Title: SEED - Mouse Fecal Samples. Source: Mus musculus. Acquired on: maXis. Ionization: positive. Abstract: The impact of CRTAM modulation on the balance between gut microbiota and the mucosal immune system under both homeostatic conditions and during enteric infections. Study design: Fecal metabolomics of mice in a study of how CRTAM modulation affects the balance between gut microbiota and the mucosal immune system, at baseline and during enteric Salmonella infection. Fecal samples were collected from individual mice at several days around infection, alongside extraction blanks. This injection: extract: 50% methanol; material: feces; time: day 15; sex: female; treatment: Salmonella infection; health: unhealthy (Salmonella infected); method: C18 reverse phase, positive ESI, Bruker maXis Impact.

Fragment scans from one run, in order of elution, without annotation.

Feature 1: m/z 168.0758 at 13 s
84.081;41
84.959;999
86.991;44
95.060;183
96.066;55
102.969;41
118.918;56
134.058;58
136.930;102
138.964;60
154.941;41

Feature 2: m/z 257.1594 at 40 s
70.063;109
100.074;137
110.068;67
114.056;97
116.069;209
126.057;66
133.030;74
152.107;67
189.051;122
197.126;68
198.111;999
199.115;118
227.070;121
229.051;290

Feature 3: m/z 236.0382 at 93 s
116.048;190
134.059;97
144.042;228
148.037;80
162.054;999
163.058;67
174.023;119
184.008;120
192.030;111
200.001;86
202.017;163
206.011;99
219.969;52
220.025;52

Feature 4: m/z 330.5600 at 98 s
144.044;124
162.053;999
163.057;107
168.133;99
184.005;78
199.999;121
202.019;182
206.010;85
220.031;112
224.026;69
235.028;97
246.005;300
264.015;426
282.027;188

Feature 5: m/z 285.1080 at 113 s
84.079;157
117.067;24
130.085;61
134.096;999
135.099;94
178.084;184
197.131;22
249.088;26

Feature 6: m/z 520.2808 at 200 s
107.049;40
112.111;73
120.080;48
137.059;38
151.038;130
206.117;999
207.120;140
211.142;54
220.132;203
239.140;40
277.190;136
425.242;400
426.248;144
520.280;491

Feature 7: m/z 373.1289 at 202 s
93.071;83
106.065;55
110.069;64
116.072;69
120.078;55
125.094;61
137.057;226
148.073;452
156.078;83
166.086;999
167.087;132
203.075;72
228.031;158
273.160;79

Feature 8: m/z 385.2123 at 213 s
107.047;126
126.089;55
138.089;40
167.067;35
168.102;34
180.101;999
181.100;53
194.113;39
220.133;314
237.158;90
268.072;48
283.095;149
351.088;49
383.209;37

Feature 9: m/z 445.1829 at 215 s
72.081;47
86.094;37
136.073;41
151.039;62
166.083;38
201.119;62
215.141;69
267.167;44
271.059;999
272.061;116
289.177;38
299.134;40
326.132;45
445.182;494

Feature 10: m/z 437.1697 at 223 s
167.071;89
181.047;198
233.083;50
316.064;62
321.076;44
346.069;59
349.074;210
351.088;49
366.100;90
367.091;58
378.098;999
379.102;233
420.142;395
421.152;103

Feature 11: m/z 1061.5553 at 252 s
141.017;141
147.064;125
279.106;135
381.313;160
403.340;80
421.348;652
422.350;262
423.357;89
439.357;999
440.362;321
457.369;278
571.400;124
597.373;84
615.388;100

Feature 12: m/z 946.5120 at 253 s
141.017;285
159.028;126
163.059;237
177.039;85
381.315;111
403.336;105
421.347;864
422.350;263
423.360;103
439.357;999
440.360;297
457.368;183
571.400;83
597.378;85

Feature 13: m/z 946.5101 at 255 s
141.017;245
159.027;108
163.060;190
177.038;92
381.310;106
409.345;86
421.347;738
422.348;253
423.358;95
439.357;999
440.359;418
457.366;180
571.397;84
597.378;85

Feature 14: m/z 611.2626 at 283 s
142.937;993
148.076;113
166.085;325
167.069;101
168.100;202
197.079;70
273.158;109
275.176;117
291.168;70
293.182;161
361.181;48
484.246;58
571.258;59
611.263;999

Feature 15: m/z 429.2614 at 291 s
81.068;49
93.069;44
107.084;46
121.098;64
123.044;127
126.021;63
147.116;50
149.059;59
163.074;84
331.230;105
395.292;42
413.194;51
427.243;78
429.261;999

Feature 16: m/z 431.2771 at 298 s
95.085;54
121.100;64
133.101;62
147.117;71
159.116;113
161.129;69
173.131;100
175.147;56
213.162;87
225.159;54
355.264;73
428.295;64
429.256;84
431.278;999

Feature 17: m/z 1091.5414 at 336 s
127.038;21
129.053;18
145.048;48
147.063;16
405.355;13
423.363;43
424.367;13
445.131;13
491.243;11
507.131;136
508.138;23
963.469;25
981.468;12
1091.543;999

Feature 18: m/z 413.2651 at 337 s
109.102;51
145.098;47
147.114;55
161.130;136
163.147;115
199.145;51
413.267;999

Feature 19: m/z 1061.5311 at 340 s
85.027;19
127.038;42
129.055;22
145.048;76
147.064;19
301.087;25
415.123;16
423.363;51
477.121;282
478.123;51
768.923;15
933.444;24
934.460;14
1061.532;999

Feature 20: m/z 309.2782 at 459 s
97.028;70
111.042;47
123.079;42
127.073;73
309.278;999

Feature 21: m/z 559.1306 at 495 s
124.938;30
128.953;36
184.882;20
357.068;26
559.131;999

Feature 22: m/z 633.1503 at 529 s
123.042;25
158.963;17
223.064;31
266.995;25
283.049;29
285.007;15
329.243;25
355.076;20
356.078;19
357.067;41
358.061;15
361.022;14
631.499;17
633.150;999

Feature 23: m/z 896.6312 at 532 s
264.268;133
272.256;75
282.278;362
283.282;76
300.289;156
518.494;43
536.503;162
537.512;49
554.516;999
555.516;390
556.520;86
572.525;839
573.531;319
574.534;70

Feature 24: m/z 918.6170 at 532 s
284.814;26
918.612;999

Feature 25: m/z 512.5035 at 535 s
88.074;39
184.889;53
228.233;107
256.263;819
257.266;229
274.273;73
283.263;999
284.265;160
311.294;97
312.293;24
512.505;814

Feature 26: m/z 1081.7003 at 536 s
126.054;41
144.067;51
186.075;316
204.086;999
205.087;101
264.268;159
366.140;128
506.492;64
518.493;202
519.498;46
536.503;378
537.509;130
860.607;50
1063.697;56

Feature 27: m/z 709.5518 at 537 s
282.279;149
300.289;171
342.294;53
550.525;191
551.521;62
568.531;999
569.534;313
570.535;152
599.432;50
707.487;43

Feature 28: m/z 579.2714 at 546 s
142.938;338
164.920;999
166.914;58
184.890;38
267.265;20
511.287;39

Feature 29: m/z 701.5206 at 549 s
184.072;458
226.950;143
334.273;268
558.495;148
560.503;999
561.506;346
562.511;115
578.513;328
579.516;113
656.460;128
658.481;869
659.483;436
698.456;110
701.523;960

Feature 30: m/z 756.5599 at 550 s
756.360;5
756.560;999

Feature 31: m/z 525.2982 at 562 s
123.043;33
142.937;999
144.933;80
184.887;82
252.876;30
481.289;50
482.293;43
522.596;919
523.268;37
523.601;396
525.301;26

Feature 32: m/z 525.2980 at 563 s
142.937;999
143.933;25
144.936;37
182.893;22
184.885;99
185.886;28
298.351;21
481.292;32
522.598;799
523.272;21
523.603;444

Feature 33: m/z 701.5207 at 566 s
120.966;78
158.963;77
164.007;100
226.950;114
334.270;296
348.285;186
560.502;999
561.503;418
562.514;90
578.515;277
579.516;129
658.479;808
659.485;345
701.523;750

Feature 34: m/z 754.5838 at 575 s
90.974;17
132.986;20
158.962;16
164.919;30
200.953;30
216.925;20
226.951;31
320.862;19
415.323;26
550.488;21
592.518;19
593.525;16
751.488;40
754.583;999

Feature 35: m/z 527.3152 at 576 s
142.937;999
144.935;67
184.887;166
252.262;65
252.870;73
270.281;46
510.483;112
524.607;148
525.300;47
525.369;62
527.310;43

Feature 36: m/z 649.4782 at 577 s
128.030;39
164.919;18
184.889;30
334.233;20
407.250;34
421.270;90
422.267;21
443.307;48
562.447;123
563.450;71
564.462;16
587.552;14
631.469;43
649.478;999

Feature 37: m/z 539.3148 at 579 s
142.938;999
144.934;49
200.953;33
250.251;30
256.262;131
282.279;80
283.262;41
284.297;68
299.302;24
311.294;154
312.293;31
469.326;68
536.607;57
537.620;26

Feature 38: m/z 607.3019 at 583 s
90.974;40
128.954;45
142.938;283
164.919;999
166.915;95
184.887;99
200.950;395
283.261;111
604.449;86
604.515;72
604.724;42
605.410;67
605.444;114

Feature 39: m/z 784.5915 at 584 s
158.965;23
184.888;22
226.951;52
429.333;24
430.336;19
524.498;19
723.509;62
781.187;340
782.187;330
784.593;999

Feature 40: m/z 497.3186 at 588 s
90.976;90
123.040;46
158.963;356
179.066;71
189.040;46
197.082;51
226.951;289
429.264;50
429.330;999
430.338;274
453.341;57
494.573;98
495.246;51
495.572;52

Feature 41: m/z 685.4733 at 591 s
226.954;39
287.194;71
288.202;37
369.255;42
413.237;253
443.250;111
457.317;36
458.333;37
540.431;67
564.501;67
655.466;609
656.467;206
683.960;39
685.473;999

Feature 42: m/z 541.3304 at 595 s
142.938;999
184.889;81
200.952;465
238.248;80
254.248;61
256.264;280
264.265;58
268.260;62
282.278;122
283.268;88
284.293;130
311.292;163
312.300;67
538.512;58

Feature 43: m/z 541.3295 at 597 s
64.977;49
142.938;999
158.964;48
184.890;70
200.950;297
250.250;167
256.263;354
268.266;51
283.267;81
284.291;67
311.293;186
499.274;52
539.298;60
541.323;53

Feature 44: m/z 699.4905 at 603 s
123.038;70
158.962;179
226.951;455
427.255;310
443.344;85
457.263;69
554.451;69
560.500;103
578.507;210
658.480;103
669.478;564
670.484;226
696.650;70
699.491;999

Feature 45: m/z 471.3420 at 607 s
104.991;867
123.039;60
184.887;74
200.951;218
411.318;190
412.327;55
469.388;76
471.342;999

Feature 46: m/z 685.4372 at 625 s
90.976;74
158.962;211
216.921;135
218.918;55
226.948;150
548.509;34
620.432;91
622.529;66
682.126;139
682.458;184
682.796;150
683.135;37
683.354;39
685.436;999

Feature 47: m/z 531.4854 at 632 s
64.976;18
90.976;162
158.963;230
181.084;25
189.049;23
190.926;18
200.951;55
226.950;112
311.145;22
529.404;24
529.476;23
529.546;19
531.487;999

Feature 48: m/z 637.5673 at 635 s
90.975;97
123.041;33
158.963;217
200.952;76
216.925;46
226.950;559
227.956;42
252.876;38
283.262;190
311.293;207
362.923;48
499.371;152
500.380;73
637.564;999

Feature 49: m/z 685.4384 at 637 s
90.975;67
153.050;35
158.965;37
206.892;31
216.923;167
218.918;72
226.951;286
243.941;39
560.498;57
619.483;31
620.439;38
683.447;29
683.538;69
685.436;999

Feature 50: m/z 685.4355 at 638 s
158.964;91
200.952;36
216.921;267
218.916;68
226.950;236
352.900;73
619.465;41
620.434;86
626.475;29
627.560;29
682.450;28
683.423;54
683.638;30
685.437;999

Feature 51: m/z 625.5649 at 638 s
90.975;46
158.962;78
200.952;29
216.922;85
218.922;38
226.950;161
393.969;37
455.984;22
477.985;49
540.005;68
622.031;513
623.031;177
624.037;45
625.565;999

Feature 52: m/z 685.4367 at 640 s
123.043;35
158.964;67
191.028;28
200.952;34
216.921;149
218.920;60
226.951;217
342.866;33
619.459;46
620.429;31
620.465;39
683.438;49
683.548;57
685.436;999

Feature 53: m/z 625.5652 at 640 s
158.963;227
200.951;65
216.922;133
226.950;304
367.365;58
455.993;58
477.988;52
540.004;196
558.020;73
621.965;50
622.029;999
623.032;420
624.034;86
625.567;381

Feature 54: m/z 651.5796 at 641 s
90.975;15
123.042;11
135.001;10
158.964;38
216.922;16
226.949;31
235.132;9
243.944;10
283.262;9
311.294;14
586.521;26
649.400;10
649.449;20
651.581;999

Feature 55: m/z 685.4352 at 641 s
90.976;34
123.041;34
137.058;40
158.964;89
179.105;39
216.923;185
218.916;86
226.951;271
306.743;41
352.897;55
619.466;67
626.483;36
683.446;67
685.436;999

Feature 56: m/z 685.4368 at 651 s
158.963;11
216.922;18
218.919;7
226.951;14
683.429;9
683.518;6
685.437;999

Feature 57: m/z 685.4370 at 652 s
685.438;999

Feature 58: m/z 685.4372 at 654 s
685.437;999

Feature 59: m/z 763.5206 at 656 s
90.977;120
101.070;952
102.074;61
158.964;192
200.952;64
216.922;441
218.917;152
226.951;999
270.973;50
294.941;93
352.897;215
362.923;115
420.879;138
421.229;72

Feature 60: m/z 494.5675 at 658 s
90.975;290
121.064;33
123.039;60
158.964;405
179.065;58
193.080;35
195.099;41
209.081;35
226.949;156
237.108;65
291.088;38
291.160;35
295.153;42
494.565;999
